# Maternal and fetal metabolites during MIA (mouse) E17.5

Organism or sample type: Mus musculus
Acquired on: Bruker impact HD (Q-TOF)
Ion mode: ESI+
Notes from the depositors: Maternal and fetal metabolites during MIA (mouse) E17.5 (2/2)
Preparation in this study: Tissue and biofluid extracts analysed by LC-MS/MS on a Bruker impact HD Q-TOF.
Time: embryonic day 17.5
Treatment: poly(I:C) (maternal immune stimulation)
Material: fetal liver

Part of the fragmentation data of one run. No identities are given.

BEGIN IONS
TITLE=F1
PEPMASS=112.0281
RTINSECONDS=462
112.0283 100
93.0169 31
98.0065 26
106.0307 12
100.0282 11
82.9812 11
107.0110 10
84.0812 10
90.9451 10
98.9899 9
97.0100 8
END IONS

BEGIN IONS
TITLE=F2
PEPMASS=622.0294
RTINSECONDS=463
622.0280 100
361.2740 14
362.2740 6
539.9980 6
184.0754 5
393.9729 4
361.1942 4
477.9916 3
248.9114 3
603.2634 3
331.9537 3
415.9785 3
511.2446 3
620.4008 3
263.0287 3
288.9891 3
414.9569 3
179.0484 2
END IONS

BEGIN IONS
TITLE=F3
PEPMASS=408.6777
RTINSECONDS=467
408.6799 100
399.6705 12
258.0060 10
136.9318 10
184.0717 10
188.0933 10
239.9913 7
86.0584 7
172.9550 6
313.2804 6
342.6588 5
192.9543 4
400.1719 4
350.1528 4
228.9825 4
154.9416 4
210.9657 3
221.9869 3
END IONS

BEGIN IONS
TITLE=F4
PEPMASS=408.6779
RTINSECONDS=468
408.6784 100
399.6746 12
400.1711 12
136.9329 11
319.1500 9
184.0762 9
306.0043 9
210.9639 8
401.6718 8
282.0087 7
397.7096 7
190.9605 6
324.0095 6
313.2759 5
324.0792 5
220.9951 5
406.2557 5
335.1515 5
END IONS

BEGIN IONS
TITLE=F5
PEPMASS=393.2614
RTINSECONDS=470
393.2595 100
184.0751 15
391.2488 7
330.7200 7
331.1644 6
391.1914 5
86.0948 5
121.1056 5
124.9995 5
156.0778 5
85.0250 4
373.2298 4
239.2344 4
186.0508 4
236.1888 4
228.9784 4
222.0343 3
178.1527 3
END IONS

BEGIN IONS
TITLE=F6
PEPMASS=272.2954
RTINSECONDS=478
272.2966 100
228.9756 18
254.2843 15
136.9305 10
263.1302 8
118.9212 8
131.0175 7
172.9501 7
259.0449 6
154.9431 6
251.1425 5
205.1020 5
104.1046 5
192.9990 5
244.0885 5
211.9693 4
215.9850 4
240.0966 4
END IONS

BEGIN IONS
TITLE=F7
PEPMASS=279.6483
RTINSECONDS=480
184.0728 100
124.9994 52
104.1061 49
228.9821 46
167.0436 37
112.9917 35
210.9687 30
224.1043 24
198.9702 24
216.9822 23
240.1005 23
186.0785 19
188.2346 18
86.0947 16
240.0316 16
131.0038 16
246.0452 16
118.9222 15
END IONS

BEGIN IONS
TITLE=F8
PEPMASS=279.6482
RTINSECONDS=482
184.0732 100
118.9238 50
246.9926 40
167.0438 37
228.9801 32
112.9912 30
136.9350 29
255.0031 28
198.9671 26
130.9978 23
148.9535 23
86.0994 22
162.9722 22
104.1073 21
278.0610 20
192.9555 19
216.9812 19
258.1207 18
END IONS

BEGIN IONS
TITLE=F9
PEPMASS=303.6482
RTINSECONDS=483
184.0741 100
124.9989 82
86.0949 74
267.0943 69
154.9398 65
255.0033 65
136.9277 62
180.9586 57
183.0714 56
234.9981 54
87.0281 50
158.0430 50
248.0394 47
228.9659 46
133.1051 43
200.1445 41
143.0014 40
240.1087 40
END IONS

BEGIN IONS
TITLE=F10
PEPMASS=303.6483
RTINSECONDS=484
184.0715 100
228.9800 55
215.1861 54
180.9576 51
247.0701 50
154.9811 44
191.0424 44
158.0347 42
167.0497 42
296.0578 40
104.1049 38
201.1658 38
275.1418 38
86.0942 36
107.0515 36
169.0007 36
93.0523 35
79.0573 33
END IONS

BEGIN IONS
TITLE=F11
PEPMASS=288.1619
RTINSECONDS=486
240.0978 100
184.0751 65
277.1511 50
124.9998 44
268.1500 27
136.9295 25
221.0177 19
246.9934 17
286.3096 15
269.1592 15
118.9247 14
288.1596 14
265.1357 13
113.0947 12
171.0746 12
171.1210 12
208.9769 12
185.0735 11
END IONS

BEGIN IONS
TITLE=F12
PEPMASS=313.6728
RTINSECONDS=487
313.6752 100
296.2947 53
240.1004 42
184.0734 37
286.1603 15
124.9993 10
181.0267 9
277.1561 8
149.0614 8
303.0190 8
267.8281 7
277.1234 7
136.9340 7
291.9055 7
210.9657 6
198.9679 6
153.9184 5
162.9430 5
END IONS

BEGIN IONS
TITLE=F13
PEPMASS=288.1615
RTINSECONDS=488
184.0767 100
277.1594 49
240.1003 43
125.0003 31
268.1603 28
250.0379 24
136.9215 23
112.9861 21
283.2892 21
181.0375 19
286.3036 17
139.0294 15
169.0193 15
183.0633 15
262.0431 15
286.1710 15
167.0233 14
267.8770 14
END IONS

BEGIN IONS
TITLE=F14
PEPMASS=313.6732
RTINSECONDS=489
313.6753 100
277.1540 48
240.0922 44
184.0732 40
277.2190 38
228.9803 35
246.9783 30
224.0139 27
127.0307 26
198.9585 26
294.6798 26
258.1477 24
277.0899 23
297.1517 23
149.0583 22
305.1594 22
298.3155 21
312.0278 21
END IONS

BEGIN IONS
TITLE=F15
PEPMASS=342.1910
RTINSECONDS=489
342.1914 100
184.0728 67
340.6623 23
124.9994 17
319.6545 15
136.9278 14
142.0332 14
340.2961 14
240.1142 13
181.0238 9
275.9935 8
186.0867 8
107.0879 8
206.9721 7
321.1556 7
239.2401 7
117.9920 7
246.9947 7
END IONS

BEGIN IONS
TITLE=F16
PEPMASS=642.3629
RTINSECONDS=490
642.3625 100
339.2892 89
188.0917 41
558.3207 35
340.2969 20
122.0596 17
152.0729 15
540.3048 13
624.3609 12
559.3205 12
206.1035 12
140.0712 11
606.3493 10
184.0728 9
294.0732 8
220.0396 8
625.3560 8
170.0792 8
END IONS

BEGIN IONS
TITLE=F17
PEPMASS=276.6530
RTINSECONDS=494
226.0211 100
167.0454 98
275.1041 92
260.7164 69
85.1033 67
201.0089 63
268.1462 61
180.9659 59
95.0858 57
158.0400 53
133.1056 51
244.9453 51
118.9215 49
149.1294 49
196.9235 47
154.9410 45
201.1598 43
255.9994 43
END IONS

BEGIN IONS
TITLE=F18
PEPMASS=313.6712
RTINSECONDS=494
313.6725 100
277.1564 88
184.0761 43
286.1588 34
180.9614 21
228.9735 20
268.1500 18
104.1094 15
149.0574 13
130.9095 12
167.0423 12
297.1689 12
172.9529 12
112.9923 12
158.0509 12
256.0025 11
216.9814 10
125.0018 10
END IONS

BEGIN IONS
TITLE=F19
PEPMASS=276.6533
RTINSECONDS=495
184.0764 100
123.1166 97
172.9583 97
209.1483 97
104.1064 85
105.1110 85
180.9613 85
240.0971 79
219.9866 74
257.1464 74
167.0213 72
256.0214 72
263.1512 72
218.9863 69
228.9846 69
255.9880 69
193.1579 67
268.1480 67
END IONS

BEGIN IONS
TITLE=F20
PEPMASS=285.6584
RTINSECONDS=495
277.1544 100
184.0714 72
148.1182 27
158.0398 27
180.9617 24
268.1472 21
104.1044 20
216.9820 19
276.8925 19
118.9217 18
172.9486 18
210.9687 18
232.1718 17
279.3272 15
85.1000 13
280.2577 13
136.9286 12
228.9727 12
END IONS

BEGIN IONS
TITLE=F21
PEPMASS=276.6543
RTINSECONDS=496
184.0750 100
95.0858 69
81.0686 57
161.0979 48
216.9799 32
210.9557 30
256.0151 30
273.0092 30
254.0142 28
268.1507 27
172.9497 26
181.1155 26
253.0576 25
258.0019 25
105.1106 24
147.8619 24
159.1201 23
153.0877 22
END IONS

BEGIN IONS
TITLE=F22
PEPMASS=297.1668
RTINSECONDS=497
277.1551 100
293.1472 100
274.0122 89
85.0999 84
214.9438 67
239.2375 62
105.1111 59
237.9900 55
256.0040 55
81.0699 49
188.0412 49
240.0943 48
258.9981 47
118.9207 45
154.9657 44
187.0374 44
240.9578 42
252.9702 41
END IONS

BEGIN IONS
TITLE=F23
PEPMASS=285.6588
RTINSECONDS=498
277.1545 100
148.1165 70
184.0767 44
180.9598 33
112.9901 27
185.0784 25
266.7419 22
276.8975 19
281.8364 19
276.1812 18
154.9425 18
227.0594 17
167.0428 16
172.9543 15
140.9582 14
198.9699 14
242.0773 14
244.0200 14
END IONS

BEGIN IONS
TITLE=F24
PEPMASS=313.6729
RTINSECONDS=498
313.6712 100
184.0736 44
277.1601 24
240.1028 23
286.1625 19
167.0455 14
268.1505 13
121.1083 12
172.9538 12
244.0266 11
283.2192 11
162.9479 10
167.0194 9
114.9928 9
149.0594 9
285.8640 9
125.0019 9
210.9779 8
END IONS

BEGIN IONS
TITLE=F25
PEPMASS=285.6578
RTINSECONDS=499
148.1141 100
277.1546 92
94.0657 35
276.8397 34
149.0108 33
273.0239 30
167.0290 25
95.0835 23
112.9926 20
163.0060 20
196.9848 20
268.1591 20
270.0029 18
122.9205 17
199.9720 17
210.1423 17
275.1261 17
159.9444 15
END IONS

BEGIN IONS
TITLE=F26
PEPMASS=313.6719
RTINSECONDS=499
313.6743 100
184.0751 40
277.1541 31
149.0129 16
172.9556 14
276.7587 13
296.2985 12
198.9751 11
286.1563 10
104.0844 10
256.0043 10
85.1057 10
163.0177 9
297.1544 9
179.1358 9
225.2427 9
297.3538 8
276.8499 8
END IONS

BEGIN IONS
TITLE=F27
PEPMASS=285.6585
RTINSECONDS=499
277.1603 100
148.1099 77
268.1469 72
184.0737 61
91.0543 50
158.0363 48
185.0713 47
190.7728 45
162.9463 39
228.9835 38
243.1409 38
244.2628 38
184.0320 36
252.9551 36
276.8077 34
175.2028 33
267.8172 33
167.0680 31
END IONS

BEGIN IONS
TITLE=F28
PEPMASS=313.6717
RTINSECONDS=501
313.6729 100
149.0604 21
277.1529 14
151.1161 11
184.0727 11
239.0344 10
308.1632 10
165.0132 10
105.0331 10
228.9892 10
256.0929 9
312.1320 9
124.9914 8
257.1187 8
149.0853 8
172.9484 8
210.9717 8
251.9927 8
END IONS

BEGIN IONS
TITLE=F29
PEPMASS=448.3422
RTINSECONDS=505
448.3432 100
85.0280 13
121.1034 7
145.1032 6
184.0765 5
133.1010 4
341.3125 4
149.0136 3
181.0293 3
125.0099 3
405.2704 2
163.1131 2
109.1044 2
131.0495 2
136.1233 2
407.0023 2
134.9399 2
320.2207 2
END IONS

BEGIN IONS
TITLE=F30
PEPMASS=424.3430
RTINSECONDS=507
424.3420 100
422.6938 56
85.0277 33
184.0747 20
306.0049 11
188.0913 10
341.3053 8
136.9310 8
413.6870 7
228.9780 6
405.1871 5
404.3352 5
147.1214 5
362.0257 5
314.0302 5
422.3317 4
209.9832 4
341.2495 4
END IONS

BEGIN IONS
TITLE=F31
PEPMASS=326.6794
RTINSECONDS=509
290.1631 100
184.0712 88
281.1614 71
310.3101 42
130.9994 40
240.1080 35
154.9394 34
112.9923 33
197.9661 33
145.0497 28
296.0604 26
189.0058 24
285.1763 24
175.1488 23
283.1480 23
301.1574 22
281.2880 21
104.1066 19
END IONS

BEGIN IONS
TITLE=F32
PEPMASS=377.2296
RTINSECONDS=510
377.2291 100
184.0738 73
185.0759 13
184.0505 11
124.9984 10
368.7246 10
158.0209 7
330.1281 6
180.1351 5
186.0689 5
77.0068 5
212.1061 4
187.0365 4
154.9410 4
97.0670 4
228.1694 4
132.0138 4
314.1552 4
END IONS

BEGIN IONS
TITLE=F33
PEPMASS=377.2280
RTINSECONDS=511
377.2314 100
184.0725 69
180.1411 8
124.9991 7
212.1077 4
132.0153 4
141.0715 3
339.2909 3
357.2993 3
366.7603 3
322.1705 3
214.8486 3
END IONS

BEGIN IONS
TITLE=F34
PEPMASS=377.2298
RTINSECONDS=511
377.2298 100
184.0746 50
125.0005 6
185.0792 5
132.0115 4
326.6796 3
154.1229 3
339.2829 3
298.9902 3
180.1390 3
319.1491 2
182.1395 2
144.0483 2
322.0288 2
324.7115 2
321.6562 2
325.1903 2
76.0248 2
END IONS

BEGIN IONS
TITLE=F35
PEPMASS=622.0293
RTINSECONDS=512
622.0294 100
184.0747 35
620.3673 10
540.0089 6
104.1057 4
619.3602 4
522.6528 3
619.3983 3
203.0453 3
313.2820 3
527.2621 3
140.0712 3
413.9759 3
558.0145 3
331.9586 3
455.9380 3
596.1739 3
289.9353 3
END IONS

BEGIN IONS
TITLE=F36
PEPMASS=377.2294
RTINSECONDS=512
377.2305 100
184.0762 50
185.0775 22
86.0935 9
368.7205 7
198.1411 7
142.0315 7
350.9874 6
375.2497 6
236.1707 6
374.0008 5
166.1548 5
98.0604 5
137.0985 5
306.2137 4
154.0194 4
164.0761 4
297.7595 4
END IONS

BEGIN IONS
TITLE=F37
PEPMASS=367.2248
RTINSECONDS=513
367.2280 100
365.1375 75
365.2050 49
184.0779 33
322.0160 20
150.0521 16
216.0349 14
319.2132 14
112.0207 13
124.9985 13
152.0580 13
335.1793 13
119.0845 13
175.1125 13
259.0726 13
303.3038 13
152.0733 12
163.0272 12
END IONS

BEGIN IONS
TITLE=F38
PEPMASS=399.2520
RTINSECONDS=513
399.2545 100
299.1651 67
184.0755 46
339.2247 43
199.0745 32
101.0955 24
337.2097 18
85.0281 14
132.0151 14
352.6649 13
380.3223 13
397.2100 13
300.1623 11
397.7268 11
351.1736 10
110.0934 9
322.2199 9
397.2875 9
END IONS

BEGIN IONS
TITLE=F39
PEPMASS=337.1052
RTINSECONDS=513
337.1070 100
335.2259 17
274.1441 13
283.9253 13
145.0841 12
290.0258 11
205.1290 10
284.0961 10
334.1394 10
219.0143 9
209.0518 9
291.0322 9
109.0985 8
287.0223 8
295.2447 8
260.2061 8
316.8703 8
119.0819 7
END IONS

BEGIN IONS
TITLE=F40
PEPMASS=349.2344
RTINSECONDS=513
349.2361 100
184.0761 20
136.0690 15
323.1868 12
200.0409 10
79.0525 9
341.1717 9
94.9844 9
299.3095 8
285.1358 8
311.1219 8
232.9623 7
250.2521 7
317.2097 7
171.0335 6
276.1732 6
292.9844 6
289.0180 6
END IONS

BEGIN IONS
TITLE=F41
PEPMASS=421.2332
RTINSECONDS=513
421.2329 100
419.1868 10
321.1446 6
146.9816 5
184.0771 4
408.7802 3
399.7788 3
400.2732 2
221.0559 2
339.2215 2
322.1474 2
409.7807 2
398.7553 2
418.7342 2
174.0940 2
419.2801 2
337.2073 2
142.0297 2
END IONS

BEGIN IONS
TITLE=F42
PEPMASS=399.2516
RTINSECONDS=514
399.2501 100
337.2054 48
184.0731 38
299.1664 30
119.0849 22
319.1987 21
339.2155 16
397.2328 16
132.0112 15
355.2110 13
199.0795 13
331.2135 12
347.2224 11
144.1021 10
120.0897 9
143.0085 9
171.0468 9
330.8674 9
END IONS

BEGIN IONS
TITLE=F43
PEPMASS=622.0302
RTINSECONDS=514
622.0281 100
184.0733 28
539.9985 7
619.3507 5
125.0035 5
478.3366 4
477.9963 4
331.9643 4
285.9552 4
349.2441 4
245.9445 3
104.1068 3
243.1894 3
620.3298 3
620.4108 3
371.7622 3
414.7368 3
578.5268 3
END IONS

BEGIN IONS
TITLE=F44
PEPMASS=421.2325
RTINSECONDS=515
421.2366 100
419.1819 42
321.1458 33
184.0771 17
418.7252 8
357.2455 7
85.0285 7
146.9821 7
399.7680 7
88.0436 6
221.0507 6
125.0022 6
222.0596 5
382.9958 5
412.7198 5
116.0662 5
296.1844 4
99.0415 4
END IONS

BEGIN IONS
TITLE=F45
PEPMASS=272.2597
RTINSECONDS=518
272.2621 100
254.2477 30
244.2628 17
239.1569 16
250.1569 13
90.0566 12
192.9601 12
110.1040 10
193.1993 9
255.1568 9
219.2167 8
254.9415 8
212.1240 7
243.0672 7
188.9420 6
254.1894 6
199.0300 6
END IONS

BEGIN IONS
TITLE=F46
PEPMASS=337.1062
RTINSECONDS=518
337.1087 100
292.8979 11
142.0811 10
286.0100 9
203.1096 8
129.0515 7
167.0271 7
276.1337 7
86.0966 6
119.0739 6
164.0809 6
306.9490 6
317.1999 6
184.0665 6
263.0140 6
294.2103 5
104.1062 5
240.9895 5
END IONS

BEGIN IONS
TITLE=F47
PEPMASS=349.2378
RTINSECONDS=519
184.0793 100
109.1046 49
86.0936 46
274.1691 46
316.6555 42
159.1184 39
179.1377 39
268.0935 39
292.7992 39
227.0086 37
177.0082 36
209.1104 36
223.9983 36
347.1741 36
312.0145 35
325.6953 35
327.1763 35
204.0835 33
END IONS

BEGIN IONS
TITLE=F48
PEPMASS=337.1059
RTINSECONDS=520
337.1045 100
133.0999 19
109.0296 12
173.9891 12
294.2414 12
184.0732 11
228.9389 9
250.1445 9
156.0739 9
319.1858 8
316.8224 8
85.0301 8
331.2358 7
187.1195 7
335.3121 7
269.1524 6
139.1460 5
281.0316 5
END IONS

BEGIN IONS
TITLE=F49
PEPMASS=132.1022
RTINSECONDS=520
86.0960 100
132.0993 17
END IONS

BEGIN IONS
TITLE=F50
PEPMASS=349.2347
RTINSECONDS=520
349.2339 100
142.0315 12
342.3277 9
184.0772 8
120.9378 8
347.2165 8
165.1589 7
177.0054 7
131.0045 6
308.2090 6
287.7000 5
95.0850 5
136.0098 5
337.0739 5
347.2510 5
93.0668 5
231.1013 5
332.9737 5
END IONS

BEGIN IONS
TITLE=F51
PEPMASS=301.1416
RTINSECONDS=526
301.1441 100
282.2388 14
97.0952 8
258.2454 8
111.1180 7
242.2865 7
115.0560 6
231.0973 5
249.0872 5
283.0615 5
230.1196 5
223.1405 4
267.2557 4
190.0527 4
END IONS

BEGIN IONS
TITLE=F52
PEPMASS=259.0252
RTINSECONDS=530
223.0461 100
167.0197 84
259.0275 74
202.9962 66
149.0126 47
186.0140 46
166.9786 43
119.0027 38
212.0425 32
184.9873 30
257.3087 26
131.0026 24
135.0278 22
203.1382 19
239.0384 19
172.9465 18
END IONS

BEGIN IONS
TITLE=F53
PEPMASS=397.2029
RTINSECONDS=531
135.0801 100
337.2034 92
395.2759 78
397.1975 70
263.1325 61
119.0859 45
207.1056 39
395.2393 33
133.0647 28
331.2220 27
129.0551 24
145.0992 20
341.2024 18
355.2145 18
149.0954 18
184.0809 17
380.3239 16
124.9997 16
END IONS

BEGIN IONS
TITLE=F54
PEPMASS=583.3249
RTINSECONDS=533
341.3061 100
583.3246 81
155.0122 68
342.3042 43
184.0754 39
565.3212 37
581.3208 28
123.1186 20
580.3214 17
242.0795 15
421.2592 15
308.0862 13
116.9954 13
199.1511 13
421.2906 12
428.1536 12
483.7348 12
552.4373 12
END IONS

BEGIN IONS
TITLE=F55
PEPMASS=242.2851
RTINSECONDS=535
242.2863 100
85.1000 8
END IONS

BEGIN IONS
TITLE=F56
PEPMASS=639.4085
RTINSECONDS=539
639.4081 100
184.0736 10
553.2990 2
636.4662 1
186.0836 1
619.4381 1
171.0648 1
156.0748 1
287.1482 1
271.1526 1
392.1963 1
END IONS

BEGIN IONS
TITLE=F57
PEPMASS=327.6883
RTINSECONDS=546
327.6880 100
291.1773 74
184.0737 58
187.1100 27
314.0659 25
136.9301 24
90.0552 21
311.1857 20
308.6802 19
244.0338 19
293.1035 19
218.0716 18
285.1860 18
299.6723 18
189.0482 17
88.0319 17
312.3341 17
162.9921 16
END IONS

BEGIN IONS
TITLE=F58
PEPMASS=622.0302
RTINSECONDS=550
622.0302 100
184.0726 25
540.0042 10
619.3614 6
351.9642 5
618.8093 4
97.1040 4
206.9668 4
353.2489 3
618.3654 3
415.9619 3
455.9910 3
229.9249 3
206.0249 3
133.0985 3
290.9325 3
185.0776 3
341.3065 3
END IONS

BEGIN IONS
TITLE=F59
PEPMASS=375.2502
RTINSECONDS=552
375.2498 100
184.0769 12
125.0049 10
198.0844 9
115.0080 9
201.1618 8
373.3793 8
346.0332 6
186.0793 6
212.0363 6
154.9391 6
115.0336 6
190.8408 5
177.0613 5
328.6762 5
373.6972 5
259.1133 5
282.1169 5
END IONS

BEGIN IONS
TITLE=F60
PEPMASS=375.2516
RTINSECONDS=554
375.2527 100
184.0739 28
291.0596 18
197.9676 14
372.7453 13
329.1699 13
325.2210 12
373.2889 12
206.0517 12
244.1237 12
329.1344 12
191.0313 11
209.1218 11
249.0808 10
186.0415 10
245.0567 10
310.2774 10
332.1689 10
END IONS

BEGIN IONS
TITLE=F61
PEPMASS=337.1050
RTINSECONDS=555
337.1068 100
335.2577 16
335.2032 16
172.9597 15
300.1064 13
267.1285 11
299.6799 10
335.1651 10
203.0575 9
335.1182 9
179.1849 9
129.0596 9
182.1257 9
215.9928 9
113.1363 8
156.9885 8
328.1829 8
165.0508 7
END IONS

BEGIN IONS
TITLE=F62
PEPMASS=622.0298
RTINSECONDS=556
622.0300 100
184.0737 65
331.9577 7
477.9851 7
475.9995 7
125.0011 6
481.3569 6
620.3976 6
413.9764 5
479.3274 5
540.0003 4
269.9368 4
287.9429 4
245.9397 3
470.7326 3
478.3407 3
615.3293 3
249.0380 3
END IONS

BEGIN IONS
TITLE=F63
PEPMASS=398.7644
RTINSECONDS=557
337.2018 100
398.7635 67
184.0757 45
357.2374 32
165.0848 24
338.2092 24
358.2373 24
258.1301 20
354.1526 18
86.0975 17
111.0798 14
163.0065 14
331.2153 14
283.1536 13
355.2160 13
397.2079 13
343.1767 12
364.0737 11
END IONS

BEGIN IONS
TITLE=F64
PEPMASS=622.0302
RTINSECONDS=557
622.0292 100
184.0740 40
540.0057 7
479.3462 7
619.3826 7
477.9851 5
443.2571 5
558.0189 4
188.1004 4
349.9671 4
245.9393 4
408.2769 4
457.9784 3
620.3698 3
619.2849 3
287.2446 3
395.9643 3
481.3438 3
END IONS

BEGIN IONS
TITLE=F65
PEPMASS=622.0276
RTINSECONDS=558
622.0311 100
184.0737 26
125.0005 7
245.9431 7
619.4446 6
477.9915 6
289.9421 5
619.3709 5
620.3638 4
478.4952 4
540.0222 4
478.3253 4
331.9585 3
147.0861 3
456.7794 3
275.2736 3
290.9356 3
333.9369 3
END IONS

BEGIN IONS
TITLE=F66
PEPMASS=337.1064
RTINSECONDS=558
337.1080 100
211.0411 15
293.1086 12
233.0758 12
319.2856 11
199.9450 10
243.0206 9
262.0087 7
290.8377 7
163.0103 6
193.0004 6
301.2564 6
335.1562 6
111.0426 6
194.9988 6
109.0222 5
278.9845 5
301.1767 5
END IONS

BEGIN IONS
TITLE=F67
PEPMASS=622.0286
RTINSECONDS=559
622.0316 100
184.0755 34
413.9813 5
620.3895 5
455.9927 5
308.9516 4
478.3336 4
540.0042 4
85.1137 3
207.9626 3
204.9762 3
370.1750 3
596.2314 3
268.9164 3
573.3564 3
291.9390 3
469.0437 3
270.2520 3
END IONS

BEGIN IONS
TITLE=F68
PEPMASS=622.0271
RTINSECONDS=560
622.0287 100
184.0721 12
540.0058 10
620.4166 5
477.9882 4
478.3121 4
349.9691 4
331.9447 4
619.4338 3
393.9750 3
455.9911 3
619.4678 3
574.6965 3
413.9444 3
481.3552 3
137.0493 2
312.2986 2
415.9737 2
END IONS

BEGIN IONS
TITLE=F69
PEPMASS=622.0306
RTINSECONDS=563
622.0291 100
439.3411 32
619.4429 19
184.0781 15
331.9525 9
456.2594 8
243.9357 8
620.3735 7
620.4286 7
477.9981 7
333.9498 6
540.0109 6
619.3986 6
341.3035 5
455.2460 5
413.9852 5
483.4083 5
464.1704 5
END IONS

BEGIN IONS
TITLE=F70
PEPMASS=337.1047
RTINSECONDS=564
337.1058 100
335.2243 17
207.1837 14
335.2010 12
277.1701 12
320.9951 12
296.2319 11
205.1238 11
233.0679 11
271.0811 10
249.1108 9
304.1540 9
169.0215 8
299.9827 8
228.9848 7
335.2596 7
192.0822 7
223.0961 6
END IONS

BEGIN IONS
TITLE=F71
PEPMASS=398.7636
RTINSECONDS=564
337.2064 100
398.7619 72
331.2157 26
339.2251 26
125.0011 24
313.2087 24
184.0752 18
319.1919 14
163.0158 14
89.0685 13
340.2238 13
357.2303 13
389.7617 13
301.2241 12
184.0588 12
184.0192 11
341.1939 11
349.2181 11
END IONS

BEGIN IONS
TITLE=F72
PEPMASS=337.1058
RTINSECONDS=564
337.1084 100
161.0968 13
125.0000 11
154.9383 11
271.0931 11
288.7075 11
83.0751 10
228.0474 10
328.8477 10
139.0390 9
137.0419 9
227.0617 8
244.9053 8
335.2234 8
335.2020 8
115.0352 7
195.1101 7
261.1454 7
END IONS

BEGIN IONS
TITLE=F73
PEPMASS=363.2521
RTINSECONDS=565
363.2533 100
184.0772 12
305.2180 12
360.3423 11
233.0775 9
340.0790 9
105.0712 8
139.0760 8
269.1575 8
315.0421 7
349.2125 7
247.0425 7
210.1457 7
297.2438 7
361.1198 6
110.0729 6
282.0443 6
306.9906 6
END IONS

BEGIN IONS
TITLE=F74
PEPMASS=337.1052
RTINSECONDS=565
337.1070 100
252.1141 9
169.0189 8
280.2641 8
290.0404 8
302.9620 7
121.1012 6
301.2844 6
215.1747 6
109.0951 5
283.1819 5
317.2535 5
166.8619 5
246.1344 4
310.1480 4
285.0968 4
END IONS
